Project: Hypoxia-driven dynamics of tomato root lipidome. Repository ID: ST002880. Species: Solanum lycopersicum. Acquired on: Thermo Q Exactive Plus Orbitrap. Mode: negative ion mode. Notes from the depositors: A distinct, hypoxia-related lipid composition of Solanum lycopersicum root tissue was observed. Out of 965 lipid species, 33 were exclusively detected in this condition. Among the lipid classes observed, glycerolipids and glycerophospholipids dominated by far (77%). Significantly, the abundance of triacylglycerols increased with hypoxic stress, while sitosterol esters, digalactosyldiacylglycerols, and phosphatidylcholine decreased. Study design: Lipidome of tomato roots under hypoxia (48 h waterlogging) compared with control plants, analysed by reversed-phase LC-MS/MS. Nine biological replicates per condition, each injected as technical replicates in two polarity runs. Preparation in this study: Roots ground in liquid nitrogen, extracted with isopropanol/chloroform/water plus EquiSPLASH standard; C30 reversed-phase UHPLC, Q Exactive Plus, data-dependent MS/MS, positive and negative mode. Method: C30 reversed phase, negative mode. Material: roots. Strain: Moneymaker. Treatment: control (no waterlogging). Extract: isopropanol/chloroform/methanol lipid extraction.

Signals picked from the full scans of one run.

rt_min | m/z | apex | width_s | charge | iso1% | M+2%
19.02 | 290.866 | 6.0e4 | 28 | - | - | -
19.04 | 861.642 | 7.7e4 | 12 | - | - | -
19.04 | 156.894 | 7.6e4 | 27 | - | - | -
19.04 | 115.915 | 5.4e4 | 11 | - | - | -
19.07 | 860.639 | 1.5e5 | 12 | - | - | -
19.08 | 113.925 | 3.3e5 | 2 | - | - | -
19.08 | 113.023 | 2.5e5 | 9 | - | - | -
19.09 | 228.905 | 9.6e4 | 45 | - | - | -
19.10 | 113.021 | 5.4e4 | 6 | - | - | -
19.11 | 113.925 | 3.4e5 | 2 | - | - | -
19.12 | 780.597 | 2.4e5 | 8 | 1 | 49 | 14
19.12 | 112.989 | 1.7e5 | 3 | - | - | -
19.12 | 712.610 | 1.4e5 | 12 | 1 | 53 | 19
19.12 | 158.990 | 1.2e5 | 10 | - | - | -
19.12 | 826.587 | 1.1e5 | 15 | 1 | 63 | 21
19.12 | 127.039 | 5.6e4 | 6 | - | - | -
19.14 | 158.990 | 1.1e5 | 18 | - | - | -
19.14 | 137.034 | 6.0e4 | 80 | - | - | -
19.16 | 112.980 | 1.8e5 | 11 | - | - | -
19.17 | 101.940 | 6.0e4 | 73 | - | - | -
19.18 | 236.930 | 5.6e4 | 31 | - | - | -
19.19 | 112.944 | 1.4e5 | 8 | - | - | -
19.20 | 113.022 | 5.9e4 | 7 | - | - | -
19.22 | 112.980 | 1.6e5 | 10 | - | - | -
19.22 | 147.920 | 7.9e4 | 346 | - | - | -
19.22 | 636.592 | 6.1e4 | 7 | 1 | 48 | -
19.24 | 543.478 | 8.5e4 | 11 | 1 | 41 | -
19.24 | 127.039 | 5.4e4 | 7 | - | - | -
19.27 | 112.980 | 1.7e5 | 9 | - | - | -
19.27 | 699.590 | 8.6e4 | 10 | 1 | 47 | -
19.27 | 782.524 | 7.9e4 | 8 | 1 | 61 | 25
19.28 | 842.672 | 6.5e4 | 16 | 1 | 63 | -
19.29 | 134.893 | 4.2e5 | 14 | - | - | -
19.29 | 113.925 | 3.6e5 | 11 | - | - | -
19.29 | 160.917 | 2.0e5 | 46 | - | - | -
19.29 | 158.910 | 5.7e4 | 10 | - | - | -
19.33 | 118.925 | 1.4e5 | 19 | - | - | -
19.34 | 113.925 | 3.4e5 | 3 | - | - | -
19.34 | 112.980 | 1.7e5 | 8 | - | - | -
19.34 | 136.890 | 1.3e5 | 48 | - | - | -
19.34 | 127.039 | 5.8e4 | 3 | - | - | -
19.36 | 160.978 | 1.2e5 | 95 | - | - | -
19.36 | 102.930 | 5.8e4 | 18 | - | - | -
19.36 | 115.915 | 5.6e4 | 20 | - | - | -
19.38 | 113.925 | 3.6e5 | 16 | - | - | -
19.38 | 868.607 | 2.3e5 | 17 | 1 | 62 | -
19.38 | 100.924 | 2.1e5 | 24 | - | - | -
19.38 | 113.023 | 2.1e5 | 6 | - | - | -
19.39 | 142.928 | 3.0e5 | 16 | - | - | -
19.39 | 112.980 | 1.8e5 | 16 | - | - | -
19.39 | 956.665 | 1.1e5 | 19 | 1 | 63 | 23
19.39 | 814.587 | 6.5e4 | 8 | 1 | 59 | -
19.41 | 768.597 | 8.7e4 | 7 | 1 | 70 | -
19.41 | 700.611 | 5.9e4 | 8 | 1 | 62 | -
19.43 | 158.981 | 5.8e4 | 8 | - | - | -
19.44 | 112.944 | 1.3e5 | 5 | - | - | -
19.44 | 239.059 | 1.0e5 | 11 | - | - | -
19.44 | 101.923 | 5.8e4 | 16 | - | - | -
19.45 | 879.635 | 2.1e5 | 10 | 1 | 57 | 19
19.45 | 165.040 | 7.6e4 | 12 | - | - | -
19.45 | 313.079 | 6.8e4 | 13 | - | - | -
19.47 | 127.039 | 6.9e4 | 11 | - | - | -
19.48 | 899.658 | 5.6e4 | 11 | - | - | -
19.50 | 113.023 | 2.1e5 | 7 | - | - | -
19.50 | 158.990 | 9.0e4 | 5 | - | - | -
19.52 | 898.655 | 1.1e5 | 11 | - | - | -
19.54 | 114.933 | 2.1e5 | 5 | - | - | -
19.55 | 712.610 | 2.5e5 | 9 | 1 | 54 | 15
19.55 | 826.587 | 2.2e5 | 9 | 1 | 59 | 22
19.55 | 870.622 | 1.3e5 | 11 | 1 | 58 | 23
19.55 | 227.981 | 7.2e4 | 11 | 1 | 19 | -
19.55 | 121.028 | 1.5e5 | 391 | - | - | -
19.55 | 117.018 | 8.0e4 | 253 | - | - | -
19.56 | 853.620 | 8.9e4 | 9 | - | - | -
19.57 | 780.597 | 3.3e5 | 8 | 1 | 44 | 13
19.57 | 112.980 | 1.9e5 | 8 | - | - | -
19.58 | 138.018 | 1.5e5 | 353 | - | - | -
19.66 | 772.586 | 1.9e5 | 10 | - | - | -
19.67 | 112.980 | 1.9e5 | 7 | - | - | -
19.68 | 112.987 | 2.1e5 | 40 | - | - | -
19.69 | 810.602 | 1.1e5 | 8 | 1 | 38 | 16
19.69 | 773.590 | 1.1e5 | 9 | - | - | -
19.69 | 299.919 | 5.6e4 | 45 | - | - | -
19.70 | 149.936 | 3.4e5 | 58 | 1 | 4 | -
19.70 | 231.931 | 2.2e5 | 119 | - | - | -
19.70 | 112.945 | 1.9e5 | 5 | - | - | -
19.70 | 112.988 | 2.1e5 | 323 | - | - | -
19.70 | 114.988 | 1.4e5 | 253 | - | - | -
19.70 | 146.922 | 1.2e5 | 6 | - | - | -
19.70 | 685.614 | 1.1e5 | 13 | 1 | 53 | 17
19.70 | 858.613 | 7.9e4 | 13 | - | - | -
19.70 | 257.908 | 6.8e4 | 26 | - | - | -
19.71 | 248.960 | 3.6e5 | 12 | 1 | 5 | -
19.71 | 138.018 | 1.3e5 | 10 | - | - | -
19.71 | 158.990 | 1.2e5 | 27 | - | - | -
19.71 | 180.972 | 8.8e4 | 30 | - | - | -
19.73 | 113.023 | 2.1e5 | 7 | - | - | -
19.78 | 112.945 | 1.8e5 | 10 | - | - | -
19.78 | 527.447 | 1.7e5 | 9 | 1 | 41 | -
19.78 | 100.924 | 1.0e5 | 10 | - | - | -
19.78 | 146.922 | 9.5e4 | 6 | - | - | -
19.79 | 112.980 | 1.9e5 | 14 | - | - | -
19.84 | 117.935 | 4.5e5 | 7 | - | - | -
19.84 | 666.604 | 6.0e4 | 8 | 1 | 45 | -
19.85 | 872.683 | 2.1e5 | 10 | - | - | -
19.85 | 197.962 | 7.9e4 | 39 | - | - | -
19.88 | 867.636 | 1.3e5 | 9 | 1 | 53 | 15
19.88 | 873.687 | 1.3e5 | 10 | 1 | 31 | -
19.88 | 130.928 | 1.3e5 | 7 | - | - | -
19.88 | 102.930 | 6.0e4 | 24 | - | - | -
19.88 | 158.967 | 5.7e4 | 9 | - | - | -
19.89 | 113.925 | 4.0e5 | 9 | - | - | -
19.89 | 142.928 | 3.3e5 | 24 | - | - | -
19.89 | 114.933 | 2.4e5 | 27 | - | - | -
19.89 | 113.023 | 2.0e5 | 7 | - | - | -
19.89 | 213.910 | 1.6e5 | 26 | - | - | -
19.89 | 131.914 | 1.6e5 | 27 | - | - | -
19.89 | 134.921 | 9.5e4 | 25 | - | - | -
19.89 | 146.927 | 8.6e4 | 26 | - | - | -
19.89 | 160.892 | 7.4e4 | 14 | - | - | -
19.89 | 115.915 | 5.9e4 | 10 | - | - | -
19.90 | 117.918 | 2.3e5 | 11 | - | - | -
19.90 | 100.945 | 5.6e4 | 8 | - | - | -
19.91 | 798.602 | 6.9e4 | 10 | 1 | 61 | -
19.94 | 133.922 | 3.4e5 | 7 | - | - | -
19.94 | 118.923 | 3.2e5 | 13 | - | - | -
19.94 | 160.917 | 1.8e5 | 24 | - | - | -
19.94 | 130.928 | 1.4e5 | 7 | - | - | -
19.94 | 146.921 | 1.4e5 | 25 | 1 | 10 | -
19.95 | 101.932 | 2.1e5 | 27 | - | - | -
19.95 | 210.916 | 9.1e4 | 24 | - | - | -
19.95 | 101.923 | 6.2e4 | 18 | - | - | -
19.96 | 113.023 | 2.2e5 | 7 | - | - | -
19.97 | 113.925 | 3.8e5 | 9 | - | - | -
19.97 | 902.694 | 3.1e5 | 13 | 1 | 58 | 19
19.97 | 112.980 | 2.1e5 | 12 | - | - | -
19.97 | 158.968 | 7.2e4 | 19 | - | - | -
19.98 | 228.994 | 8.7e4 | 512 | - | - | -
20.00 | 764.602 | 2.5e5 | 10 | 1 | 51 | -
20.00 | 697.618 | 1.2e5 | 10 | - | - | -
20.00 | 117.924 | 8.0e4 | 25 | - | - | -
20.00 | 127.039 | 5.6e4 | 8 | - | - | -
20.03 | 696.615 | 2.6e5 | 9 | - | - | -
20.03 | 112.946 | 1.9e5 | 5 | - | - | -
20.03 | 130.928 | 1.3e5 | 13 | - | - | -
20.04 | 158.990 | 9.5e4 | 4 | - | - | -
20.05 | 149.936 | 3.4e5 | 5 | - | - | -
20.05 | 134.893 | 3.2e5 | 21 | - | - | -
20.05 | 258.901 | 2.9e5 | 22 | - | - | -
20.05 | 112.980 | 2.0e5 | 10 | - | - | -
20.05 | 136.890 | 9.7e4 | 21 | - | - | -
20.05 | 824.618 | 7.8e4 | 8 | 1 | 48 | -
20.05 | 100.945 | 6.9e4 | 15 | - | - | -
20.05 | 101.940 | 6.6e4 | 25 | - | - | -
20.05 | 127.039 | 6.4e4 | 6 | - | - | -
20.05 | 294.950 | 6.2e4 | 25 | - | - | -
20.07 | 113.023 | 2.1e5 | 10 | - | - | -
20.07 | 145.049 | 2.1e5 | 71 | - | - | -
20.08 | 200.858 | 9.8e4 | 22 | - | - | -
20.08 | 145.926 | 8.0e4 | 24 | - | - | -
20.08 | 336.856 | 6.3e4 | 20 | - | - | -
20.09 | 112.980 | 1.8e5 | 13 | - | - | -
20.09 | 118.935 | 8.6e4 | 25 | - | - | -
20.09 | 160.892 | 6.6e4 | 17 | - | - | -
20.10 | 134.894 | 2.9e5 | 2 | - | - | -
20.10 | 160.973 | 2.8e5 | 27 | 1 | 5 | -
20.10 | 259.901 | 6.4e4 | 19 | - | - | -
20.10 | 159.893 | 5.7e4 | 9 | - | - | -
20.12 | 113.925 | 3.6e5 | 2 | - | - | -
20.13 | 117.918 | 2.6e5 | 12 | - | - | -
20.13 | 118.925 | 1.4e5 | 7 | - | - | -
20.13 | 187.888 | 6.9e4 | 26 | - | - | -
20.13 | 158.909 | 5.5e4 | 22 | - | - | -
20.14 | 118.923 | 2.6e5 | 6 | - | - | -
20.16 | 113.925 | 3.4e5 | 6 | - | - | -
20.16 | 794.613 | 6.0e4 | 7 | - | - | -
20.16 | 974.722 | 5.9e4 | 11 | 1 | 66 | 23
20.17 | 984.645 | 9.4e4 | 7 | 1 | 60 | 32
20.17 | 821.630 | 5.5e4 | 6 | 1 | 48 | -
20.18 | 938.655 | 1.2e5 | 7 | 1 | 46 | 23
20.19 | 112.945 | 1.6e5 | 5 | - | - | -
20.19 | 127.039 | 5.6e4 | 4 | - | - | -
20.21 | 112.980 | 1.5e5 | 11 | - | - | -
20.21 | 752.602 | 9.4e4 | 14 | 1 | 50 | -
20.23 | 129.054 | 8.6e4 | 259 | - | - | -
20.26 | 113.023 | 1.4e5 | 3 | - | - | -
20.29 | 947.531 | 6.1e4 | 10 | 1 | 50 | -
20.30 | 684.615 | 2.8e5 | 10 | 1 | 46 | 13
20.33 | 113.024 | 8.6e4 | 2 | - | - | -
20.36 | 112.980 | 1.8e5 | 11 | - | - | -
20.38 | 112.945 | 1.6e5 | 11 | - | - | -
20.44 | 810.592 | 4.2e5 | 8 | 1 | 58 | 22
20.44 | 113.925 | 3.3e5 | 4 | - | - | -
20.44 | 112.980 | 1.7e5 | 10 | - | - | -
20.45 | 145.926 | 8.8e4 | 28 | - | - | -
20.46 | 131.914 | 1.4e5 | 31 | - | - | -
20.47 | 112.946 | 1.5e5 | 5 | - | - | -
20.47 | 118.935 | 8.0e4 | 25 | - | - | -
20.47 | 259.901 | 7.9e4 | 18 | - | - | -
20.47 | 101.940 | 5.5e4 | 12 | - | - | -
20.49 | 133.922 | 3.0e5 | 9 | - | - | -
20.49 | 146.921 | 1.4e5 | 21 | - | - | -
20.49 | 900.670 | 8.4e4 | 9 | - | - | -
20.49 | 257.908 | 5.6e4 | 19 | - | - | -
20.50 | 113.925 | 3.6e5 | 9 | - | - | -
20.50 | 113.023 | 2.1e5 | 8 | - | - | -
20.50 | 200.858 | 1.2e5 | 19 | - | - | -
20.50 | 902.694 | 1.0e5 | 13 | 1 | 58 | 21
20.50 | 162.892 | 9.2e4 | 28 | 1 | 16 | -
20.50 | 210.916 | 8.7e4 | 22 | - | - | -
20.50 | 134.921 | 8.4e4 | 16 | - | - | -
20.50 | 336.856 | 8.4e4 | 19 | - | - | -
20.50 | 180.972 | 6.4e4 | 31 | - | - | -
20.50 | 160.934 | 6.4e4 | 18 | - | - | -
20.50 | 101.923 | 5.8e4 | 25 | - | - | -
20.51 | 222.878 | 3.6e5 | 25 | - | - | -
20.51 | 258.901 | 3.5e5 | 19 | - | - | -
20.51 | 219.878 | 2.3e5 | 27 | - | - | -
20.51 | 220.877 | 2.3e5 | 27 | - | - | -
20.51 | 117.918 | 2.3e5 | 29 | - | - | -
20.51 | 160.917 | 2.1e5 | 26 | - | - | -
20.51 | 213.910 | 2.0e5 | 18 | - | - | -
20.51 | 248.960 | 2.0e5 | 16 | 1 | 7 | -
20.51 | 145.930 | 1.7e5 | 25 | - | - | -
20.51 | 130.928 | 1.4e5 | 27 | - | - | -
20.51 | 224.880 | 1.3e5 | 26 | - | - | -
20.51 | 271.016 | 1.2e5 | 16 | - | - | -
20.51 | 190.888 | 1.1e5 | 26 | - | - | -
20.51 | 184.889 | 7.2e4 | 20 | - | - | -
20.51 | 159.893 | 6.8e4 | 27 | - | - | -
20.51 | 156.894 | 6.8e4 | 28 | - | - | -
20.51 | 160.892 | 6.7e4 | 30 | - | - | -
20.51 | 127.039 | 6.4e4 | 6 | - | - | -
20.51 | 188.887 | 6.4e4 | 25 | - | - | -
20.51 | 294.950 | 6.3e4 | 16 | - | - | -
20.51 | 187.888 | 6.1e4 | 29 | - | - | -
20.51 | 236.930 | 5.6e4 | 26 | - | - | -
20.53 | 142.928 | 3.3e5 | 27 | - | - | -
20.53 | 221.878 | 1.3e5 | 26 | - | - | -
20.54 | 101.932 | 2.1e5 | 30 | 1 | 8 | -
20.54 | 112.980 | 2.1e5 | 15 | - | - | -
20.54 | 216.879 | 2.0e5 | 27 | - | - | -
20.56 | 218.877 | 1.3e5 | 26 | - | - | -
20.56 | 197.962 | 7.6e4 | 17 | - | - | -
20.56 | 100.945 | 5.6e4 | 23 | - | - | -
20.56 | 160.990 | 5.5e4 | 24 | - | - | -
20.59 | 112.946 | 1.9e5 | 6 | - | - | -
20.62 | 113.925 | 3.5e5 | 4 | - | - | -
20.62 | 912.670 | 2.9e5 | 10 | 1 | 55 | 18
20.62 | 158.990 | 1.0e5 | 64 | - | - | -
20.62 | 884.639 | 9.5e4 | 8 | 1 | 42 | 22
20.62 | 102.930 | 6.0e4 | 14 | - | - | -
20.62 | 127.039 | 5.6e4 | 5 | - | - | -
20.66 | 149.936 | 3.5e5 | 92 | - | - | -
20.66 | 112.945 | 1.8e5 | 3 | - | - | -
20.66 | 118.925 | 1.2e5 | 16 | - | - | -
20.66 | 158.982 | 5.5e4 | 9 | - | - | -
20.66 | 127.039 | 5.4e4 | 4 | - | - | -
20.67 | 136.890 | 1.1e5 | 23 | - | - | -
20.67 | 134.920 | 7.2e4 | 5 | - | - | -
20.68 | 841.605 | 2.6e5 | 9 | - | - | -
20.68 | 100.924 | 1.7e5 | 14 | - | - | -
20.68 | 743.616 | 7.6e4 | 9 | - | - | -
20.69 | 113.023 | 2.0e5 | 3 | - | - | -
20.71 | 840.603 | 4.7e5 | 10 | - | - | -
20.71 | 134.893 | 3.2e5 | 25 | - | - | -
20.71 | 842.607 | 1.1e5 | 8 | - | - | -
20.71 | 127.039 | 5.5e4 | 3 | - | - | -
20.72 | 680.617 | 9.9e4 | 8 | 1 | 54 | -
20.74 | 112.980 | 2.0e5 | 19 | - | - | -
20.74 | 239.059 | 1.1e5 | 12 | - | - | -
20.74 | 165.040 | 6.2e4 | 11 | - | - | -
20.75 | 313.079 | 7.1e4 | 8 | - | - | -
20.76 | 143.034 | 6.0e4 | 987 | - | - | -
20.78 | 112.945 | 1.7e5 | 16 | - | - | -
20.78 | 127.039 | 6.1e4 | 7 | - | - | -
20.79 | 113.925 | 2.3e5 | 5 | - | - | -
20.79 | 112.980 | 1.9e5 | 6 | - | - | -
20.80 | 901.673 | 2.7e5 | 11 | - | - | -
20.80 | 113.023 | 2.1e5 | 9 | - | - | -
20.84 | 902.677 | 1.0e5 | 10 | - | - | -
20.86 | 112.980 | 1.7e5 | 13 | - | - | -
20.86 | 113.925 | 1.7e5 | 9 | - | - | -
20.88 | 112.945 | 1.2e5 | 4 | - | - | -
20.89 | 127.039 | 5.5e4 | 5 | - | - | -
20.90 | 882.655 | 4.2e5 | 8 | 1 | 29 | -
20.90 | 884.685 | 1.4e5 | 10 | 1 | 63 | -
20.93 | 113.023 | 2.1e5 | 11 | - | - | -
20.94 | 844.639 | 9.6e4 | 8 | 1 | 29 | -
20.96 | 843.636 | 1.4e5 | 8 | - | - | -
20.97 | 228.905 | 1.1e5 | 35 | - | - | -
21.04 | 812.617 | 3.4e5 | 9 | 1 | 49 | 15
21.04 | 855.635 | 1.8e5 | 10 | 1 | 63 | 23
21.04 | 698.630 | 8.3e4 | 8 | 1 | 56 | -
21.05 | 112.980 | 1.5e5 | 10 | - | - | -
21.09 | 102.930 | 5.5e4 | 6 | - | - | -
21.09 | 113.925 | 2.5e5 | 7 | - | - | -
21.09 | 112.980 | 1.8e5 | 7 | - | - | -
21.09 | 197.962 | 8.8e4 | 21 | - | - | -
21.09 | 817.620 | 6.6e4 | 8 | - | - | -
21.10 | 117.935 | 4.3e5 | 10 | - | - | -
21.10 | 113.024 | 1.6e5 | 5 | - | - | -
21.11 | 112.946 | 1.7e5 | 3 | - | - | -
21.14 | 113.022 | 2.0e5 | 2 | - | - | -
21.16 | 778.618 | 1.3e5 | 7 | 1 | 42 | 14
21.16 | 136.890 | 5.8e4 | 17 | - | - | -
21.17 | 710.631 | 1.4e5 | 10 | 1 | 54 | -
21.17 | 158.990 | 1.1e5 | 12 | - | - | -
21.17 | 221.878 | 9.4e4 | 18 | - | - | -
21.17 | 127.039 | 7.2e4 | 7 | - | - | -
21.17 | 336.856 | 6.5e4 | 15 | - | - | -
21.17 | 257.908 | 5.9e4 | 17 | - | - | -
21.17 | 160.892 | 5.4e4 | 18 | - | - | -
21.20 | 190.887 | 6.7e4 | 18 | - | - | -
21.21 | 224.880 | 1.0e5 | 17 | - | - | -
21.21 | 200.858 | 7.3e4 | 13 | - | - | -
21.22 | 112.998 | 5.9e4 | 7 | - | - | -
21.23 | 222.878 | 2.3e5 | 16 | - | - | -
21.23 | 134.893 | 2.1e5 | 17 | - | - | -
21.23 | 112.945 | 2.0e5 | 11 | - | - | -
21.23 | 258.901 | 1.9e5 | 17 | - | - | -
21.23 | 219.878 | 1.6e5 | 17 | - | - | -
21.23 | 131.914 | 1.5e5 | 21 | - | - | -
21.23 | 216.879 | 1.5e5 | 16 | - | - | -
21.23 | 218.877 | 9.1e4 | 15 | - | - | -
21.23 | 635.541 | 8.7e4 | 8 | 1 | 54 | 17
21.25 | 248.960 | 2.3e5 | 21 | - | - | -
21.25 | 118.923 | 2.3e5 | 16 | - | - | -
21.25 | 112.980 | 2.0e5 | 11 | - | - | -
21.25 | 220.877 | 1.7e5 | 16 | - | - | -
21.25 | 808.629 | 1.5e5 | 8 | 1 | 63 | 12
21.25 | 112.981 | 1.4e5 | 4 | - | - | -
21.25 | 271.016 | 1.3e5 | 18 | - | - | -
21.25 | 146.921 | 1.2e5 | 13 | - | - | -
21.25 | 854.618 | 9.0e4 | 9 | - | - | -
21.25 | 162.892 | 8.5e4 | 18 | - | - | -
21.25 | 290.866 | 7.6e4 | 18 | - | - | -
21.25 | 294.950 | 7.3e4 | 21 | - | - | -
21.25 | 157.050 | 7.2e4 | 1259 | - | - | -
21.25 | 188.887 | 5.5e4 | 15 | - | - | -
21.27 | 145.926 | 5.5e4 | 18 | - | - | -
21.28 | 145.086 | 7.3e4 | 186 | - | - | -
21.29 | 888.670 | 1.9e5 | 11 | 1 | 55 | 21
21.29 | 113.023 | 1.8e5 | 5 | - | - | -
21.32 | 145.049 | 2.1e5 | 61 | - | - | -
21.35 | 127.039 | 5.5e4 | 4 | - | - | -
21.37 | 843.635 | 3.8e5 | 9 | 1 | 57 | 16
21.38 | 146.922 | 1.0e5 | 12 | - | - | -
21.39 | 113.024 | 1.0e5 | 4 | - | - | -
21.40 | 976.737 | 1.0e5 | 12 | 1 | 66 | 25
21.40 | 112.980 | 1.6e5 | 9 | - | - | -
21.44 | 740.641 | 1.6e5 | 17 | 1 | 46 | 14
21.44 | 127.039 | 5.4e4 | 8 | - | - | -
21.46 | 698.631 | 7.0e4 | 10 | 1 | 61 | 19
21.49 | 112.980 | 1.9e5 | 10 | - | - | -
21.49 | 112.944 | 1.5e5 | 4 | - | - | -
21.52 | 134.893 | 2.8e5 | 5 | - | - | -
21.52 | 131.914 | 1.5e5 | 25 | 1 | 15 | -
21.54 | 100.924 | 1.8e5 | 4 | - | - | -
21.54 | 130.928 | 1.3e5 | 25 | - | - | -
21.54 | 134.920 | 6.8e4 | 7 | - | - | -
21.55 | 113.023 | 2.2e5 | 2 | - | - | -
21.56 | 101.932 | 2.0e5 | 24 | - | - | -
21.56 | 258.901 | 2.0e5 | 23 | - | - | -
21.56 | 916.710 | 1.5e5 | 14 | 1 | 53 | -
21.56 | 131.070 | 8.0e4 | 1199 | - | - | -
21.56 | 127.039 | 5.8e4 | 5 | - | - | -
21.56 | 236.930 | 5.7e4 | 15 | - | - | -
21.57 | 780.624 | 2.3e5 | 8 | - | - | -
21.58 | 113.024 | 1.3e5 | 2 | - | - | -
21.59 | 118.923 | 2.8e5 | 8 | - | - | -
21.59 | 664.623 | 1.0e5 | 7 | 1 | 47 | 19
21.59 | 810.556 | 6.6e4 | 7 | - | - | -
21.60 | 134.893 | 4.0e5 | 9 | - | - | -
21.60 | 100.924 | 2.0e5 | 18 | 1 | 10 | 24
21.60 | 146.921 | 1.3e5 | 15 | - | - | -
21.60 | 136.890 | 1.2e5 | 12 | - | - | -
21.60 | 700.602 | 5.7e4 | 8 | 1 | 66 | -
21.60 | 114.933 | 2.3e5 | 16 | - | - | -
21.60 | 113.022 | 1.7e5 | 2 | - | - | -
21.60 | 112.944 | 1.3e5 | 3 | - | - | -
21.60 | 118.925 | 1.2e5 | 17 | - | - | -
21.60 | 727.621 | 1.1e5 | 8 | - | - | -
21.60 | 134.921 | 8.4e4 | 17 | - | - | -
21.60 | 127.039 | 5.4e4 | 3 | - | - | -
21.61 | 113.925 | 3.4e5 | 16 | - | - | -
21.61 | 142.928 | 3.0e5 | 24 | - | - | -
21.61 | 160.917 | 2.2e5 | 23 | - | - | -
21.61 | 200.858 | 7.4e4 | 23 | - | - | -
21.62 | 112.980 | 1.7e5 | 16 | - | - | -
21.64 | 113.023 | 1.9e5 | 3 | - | - | -
21.68 | 898.654 | 1.4e5 | 10 | 1 | 60 | 21
21.68 | 113.022 | 1.1e5 | 4 | - | - | -
21.68 | 869.652 | 8.8e4 | 8 | - | - | -
21.70 | 112.945 | 1.6e5 | 8 | - | - | -
21.71 | 228.905 | 1.3e5 | 19 | - | - | -
21.71 | 881.651 | 2.9e5 | 8 | 1 | 62 | 20
21.72 | 728.643 | 5.5e4 | 10 | 1 | 53 | 19
21.74 | 112.980 | 1.6e5 | 15 | - | - | -
21.76 | 127.039 | 5.5e4 | 4 | - | - | -
